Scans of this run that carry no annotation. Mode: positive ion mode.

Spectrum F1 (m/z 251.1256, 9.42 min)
```text
83.083 / 4
87.047 / 13
91.064 / 31
111.146 / 37
163.100 / 23
165.145 / 39
172.095 / 17
174.219 / 2
184.888 / 25
190.117 / 29
193.056 / 18
208.150 / 21
215.147 / 10
251.125 / 100
```

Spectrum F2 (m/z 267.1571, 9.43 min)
```text
95.084 / 4
98.983 / 3
101.062 / 20
159.080 / 4
170.098 / 5
172.100 / 15
173.074 / 2
186.112 / 22
187.118 / 5
191.048 / 4
195.078 / 3
198.128 / 6
208.094 / 4
208.966 / 2
209.809 / 2
210.117 / 4
219.190 / 2
224.964 / 2
231.143 / 4
231.921 / 3
232.742 / 4
245.058 / 5
248.083 / 2
249.146 / 5
267.157 / 100
```

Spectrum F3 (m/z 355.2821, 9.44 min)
```text
113.918 / 4
143.117 / 7
163.069 / 6
169.098 / 5
201.097 / 7
219.155 / 5
224.118 / 6
229.089 / 9
251.164 / 5
255.195 / 4
266.094 / 6
267.169 / 6
270.138 / 8
281.280 / 4
285.167 / 6
299.164 / 6
311.338 / 4
315.993 / 7
320.245 / 4
326.171 / 5
337.207 / 4
338.340 / 6
350.750 / 4
352.051 / 4
352.077 / 4
353.236 / 6
353.352 / 9
355.282 / 100
```

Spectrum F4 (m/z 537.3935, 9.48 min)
```text
141.178 / 13
162.996 / 13
173.103 / 16
175.021 / 11
247.047 / 14
255.290 / 11
261.112 / 20
270.968 / 10
272.177 / 15
279.122 / 11
283.159 / 16
293.132 / 12
307.195 / 16
318.802 / 17
325.193 / 14
337.103 / 16
381.796 / 11
398.267 / 22
415.300 / 18
455.260 / 14
500.767 / 10
521.451 / 11
534.549 / 10
535.355 / 12
535.429 / 10
535.524 / 13
535.777 / 11
537.394 / 100
```

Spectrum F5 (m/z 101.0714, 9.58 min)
```text
100.108 / 26
100.510 / 24
101.070 / 100
101.104 / 23
```

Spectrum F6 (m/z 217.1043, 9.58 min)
```text
80.946 / 29
82.943 / 2
90.977 / 11
144.053 / 3
148.052 / 7
148.987 / 9
149.082 / 9
158.079 / 8
160.082 / 11
160.115 / 11
162.078 / 11
174.997 / 8
190.134 / 4
193.134 / 10
213.171 / 4
215.121 / 10
217.104 / 100
```

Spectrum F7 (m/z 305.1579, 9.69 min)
```text
89.062 / 13
107.074 / 11
107.971 / 16
127.147 / 16
138.910 / 12
163.916 / 19
191.890 / 11
202.102 / 13
205.124 / 12
238.074 / 5
244.212 / 19
247.091 / 14
261.149 / 16
266.150 / 11
291.151 / 12
301.921 / 7
303.142 / 10
305.156 / 100
```

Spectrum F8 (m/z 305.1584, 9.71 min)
```text
80.948 / 14
89.032 / 11
121.102 / 10
130.968 / 7
169.046 / 1
176.080 / 7
205.058 / 7
236.895 / 7
237.112 / 9
245.132 / 5
246.095 / 11
247.150 / 6
248.130 / 6
262.085 / 4
264.194 / 5
265.087 / 3
289.278 / 7
303.138 / 5
303.228 / 4
305.158 / 100
```

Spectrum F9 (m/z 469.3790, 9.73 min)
```text
98.056 / 10
133.091 / 15
163.006 / 11
172.103 / 15
180.989 / 17
184.881 / 12
217.082 / 13
233.984 / 10
237.112 / 11
239.152 / 11
261.113 / 47
262.117 / 14
284.962 / 11
287.175 / 10
299.140 / 13
302.986 / 10
307.059 / 12
320.864 / 11
325.185 / 11
403.262 / 18
412.219 / 15
422.360 / 11
425.381 / 14
467.265 / 18
467.357 / 24
467.396 / 26
467.826 / 17
469.376 / 100
```

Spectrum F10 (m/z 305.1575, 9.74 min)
```text
106.062 / 8
113.059 / 14
148.156 / 3
167.057 / 5
170.188 / 2
200.866 / 9
212.235 / 6
224.273 / 11
235.126 / 6
237.155 / 13
252.164 / 8
253.916 / 3
260.992 / 4
264.198 / 6
273.830 / 1
287.219 / 8
288.217 / 8
303.137 / 8
303.157 / 6
303.180 / 11
303.222 / 8
303.277 / 3
305.159 / 100
```

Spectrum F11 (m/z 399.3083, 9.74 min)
```text
90.981 / 8
158.977 / 8
165.109 / 6
172.104 / 12
173.108 / 7
201.047 / 5
216.918 / 6
218.091 / 9
219.977 / 6
229.081 / 6
230.908 / 7
254.097 / 11
261.102 / 11
262.227 / 6
284.821 / 6
299.163 / 7
327.210 / 10
329.238 / 8
332.997 / 7
345.180 / 9
352.346 / 6
352.372 / 5
367.379 / 7
379.307 / 6
382.111 / 5
397.286 / 13
397.331 / 6
399.309 / 100
```

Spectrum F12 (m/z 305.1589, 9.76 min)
```text
90.023 / 6
118.892 / 7
145.084 / 8
148.049 / 4
162.094 / 11
163.110 / 6
178.122 / 10
181.064 / 8
192.091 / 7
224.086 / 10
230.132 / 9
237.731 / 6
239.097 / 7
244.104 / 8
247.148 / 9
249.133 / 7
257.101 / 6
283.886 / 9
305.159 / 100
```

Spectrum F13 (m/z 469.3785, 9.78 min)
```text
98.920 / 6
128.958 / 8
129.105 / 6
130.162 / 6
144.106 / 6
172.074 / 7
172.098 / 6
174.015 / 6
174.133 / 6
186.116 / 8
205.079 / 6
211.107 / 6
219.173 / 6
226.952 / 7
233.125 / 8
257.171 / 7
259.104 / 7
267.157 / 9
268.960 / 7
287.174 / 15
288.181 / 7
302.925 / 6
342.070 / 6
374.275 / 6
423.261 / 6
435.429 / 6
467.405 / 7
469.379 / 100
```

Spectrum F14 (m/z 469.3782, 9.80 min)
```text
104.973 / 20
111.119 / 13
186.117 / 11
213.084 / 10
226.952 / 9
233.080 / 11
241.136 / 13
255.191 / 10
259.106 / 12
261.118 / 12
270.147 / 10
284.117 / 8
287.094 / 12
287.177 / 41
288.176 / 10
299.140 / 8
329.064 / 9
338.117 / 9
343.213 / 9
365.145 / 10
378.404 / 9
392.838 / 11
412.218 / 11
451.363 / 8
467.249 / 12
467.354 / 17
467.410 / 14
469.377 / 100
```

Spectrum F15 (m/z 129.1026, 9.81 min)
```text
94.876 / 4
129.101 / 100
```

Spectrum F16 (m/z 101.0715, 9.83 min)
```text
100.078 / 15
100.568 / 13
101.071 / 100
```

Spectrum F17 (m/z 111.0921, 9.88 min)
```text
110.071 / 25
110.087 / 12
111.041 / 12
111.056 / 22
111.067 / 23
111.092 / 100
```

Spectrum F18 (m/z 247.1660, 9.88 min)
```text
80.944 / 21
101.067 / 18
124.088 / 100
124.831 / 8
125.088 / 20
138.096 / 16
148.081 / 13
153.097 / 20
162.127 / 16
172.100 / 3
174.117 / 6
186.109 / 8
188.084 / 12
188.119 / 14
189.086 / 9
202.091 / 10
202.134 / 10
202.869 / 10
203.116 / 17
206.145 / 37
247.169 / 50
```

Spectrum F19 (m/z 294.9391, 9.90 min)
```text
90.977 / 41
158.965 / 100
160.964 / 22
161.027 / 29
179.121 / 13
182.901 / 26
186.114 / 18
194.083 / 21
194.124 / 22
195.092 / 22
199.201 / 16
200.130 / 26
209.175 / 24
211.017 / 19
213.101 / 15
224.072 / 25
226.955 / 82
238.799 / 20
240.125 / 19
247.238 / 19
250.141 / 21
253.109 / 16
254.040 / 13
255.185 / 18
260.112 / 19
270.040 / 23
293.166 / 28
293.213 / 13
```

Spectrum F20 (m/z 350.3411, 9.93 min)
```text
80.946 / 15
105.143 / 12
125.139 / 17
148.085 / 16
161.080 / 14
174.096 / 14
175.152 / 15
179.142 / 13
181.165 / 14
189.170 / 12
193.162 / 13
217.090 / 14
226.958 / 12
235.105 / 20
239.128 / 13
239.226 / 12
254.104 / 16
266.192 / 20
272.099 / 16
284.918 / 14
287.111 / 13
303.301 / 16
321.313 / 28
322.315 / 12
322.347 / 14
333.310 / 16
334.318 / 17
350.343 / 100
```

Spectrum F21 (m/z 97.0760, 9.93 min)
```text
97.077 / 100
97.179 / 8
```

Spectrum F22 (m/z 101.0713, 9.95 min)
```text
76.850 / 17
101.071 / 100
```

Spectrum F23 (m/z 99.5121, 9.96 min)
```text
78.999 / 8
79.995 / 8
88.004 / 62
89.006 / 9
91.013 / 13
92.948 / 10
96.958 / 12
97.010 / 100
97.027 / 19
97.977 / 14
98.008 / 26
```

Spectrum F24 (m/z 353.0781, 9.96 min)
```text
90.975 / 56
97.099 / 47
105.037 / 73
111.115 / 57
140.145 / 40
163.097 / 40
172.087 / 56
175.144 / 70
180.110 / 72
200.883 / 57
208.759 / 46
210.085 / 53
210.215 / 47
225.881 / 44
230.142 / 73
272.132 / 48
282.845 / 59
284.935 / 42
309.909 / 56
316.113 / 45
322.305 / 46
329.826 / 48
337.280 / 61
351.176 / 45
351.217 / 100
351.294 / 46
351.343 / 60
353.081 / 84
```

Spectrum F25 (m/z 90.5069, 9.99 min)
```text
78.000 / 6
78.935 / 5
78.961 / 7
79.018 / 100
80.034 / 10
87.003 / 35
88.005 / 36
88.023 / 74
88.065 / 5
89.001 / 18
```

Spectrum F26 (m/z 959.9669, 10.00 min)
```text
99.042 / 37
131.084 / 39
157.103 / 41
170.928 / 36
183.132 / 36
237.032 / 39
237.129 / 44
250.938 / 42
310.178 / 46
399.073 / 36
399.144 / 37
429.248 / 39
440.842 / 37
442.907 / 36
449.859 / 48
507.311 / 40
510.850 / 35
582.953 / 50
600.153 / 57
679.400 / 48
729.609 / 43
777.179 / 46
868.449 / 52
882.816 / 46
889.510 / 49
931.089 / 35
950.340 / 38
959.971 / 100
```

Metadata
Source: Homo sapiens
Instrument: maXis (Bruker Daltonics maXis series)
Preparation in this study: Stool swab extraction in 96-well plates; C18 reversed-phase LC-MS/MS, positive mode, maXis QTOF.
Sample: material: human stool
Title: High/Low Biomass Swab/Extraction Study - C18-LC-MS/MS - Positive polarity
